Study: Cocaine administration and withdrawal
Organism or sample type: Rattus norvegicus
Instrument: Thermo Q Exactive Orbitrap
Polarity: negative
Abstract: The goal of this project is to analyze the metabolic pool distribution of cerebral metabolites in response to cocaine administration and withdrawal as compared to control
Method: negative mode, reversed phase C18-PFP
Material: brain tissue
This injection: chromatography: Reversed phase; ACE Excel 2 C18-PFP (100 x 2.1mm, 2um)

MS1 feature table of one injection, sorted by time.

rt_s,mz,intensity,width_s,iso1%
187,791.0,7.2e3,3,-
187,874.7,7.0e3,4,-
187,350.1,6.4e3,2,-
187,861.3,6.2e3,9,78
187,863.1,6.1e3,4,-
187,422.2,5.9e3,8,-
188,998.7,3.6e4,2,40
188,752.0,3.3e4,2,42
188,754.0,2.9e4,2,44
188,775.8,2.0e4,2,59
188,629.2,1.7e4,3,-
188,802.7,1.2e4,3,-
188,750.0,1.1e4,2,73
188,627.3,9.3e3,4,-
188,424.2,6.5e3,4,-
188,787.2,6.1e3,4,-
188,847.9,6.0e3,4,-
188,524.9,5.8e3,4,55
188,327.9,1.1e4,4,34
188,526.9,7.8e3,4,-
188,796.0,6.7e3,2,54
188,794.9,6.3e3,4,-
188,792.9,5.9e3,4,-
188,325.9,1.1e4,5,-
188,328.1,7.2e3,5,-
188,869.8,5.7e3,9,87
189,858.4,1.6e4,2,-
189,859.1,1.4e4,3,42
189,515.2,6.0e3,2,-
189,995.1,1.2e4,4,47
190,354.1,9.6e3,6,-
190,223.2,8.3e3,2,-
190,521.6,6.7e3,1,-
191,605.1,1.1e4,2,38
191,431.2,1.0e4,2,-
192,723.1,6.4e3,2,48
192,983.1,5.8e3,7,-
192,976.8,5.7e3,5,-
192,158.1,1.3e4,2,-
192,879.3,5.9e3,7,-
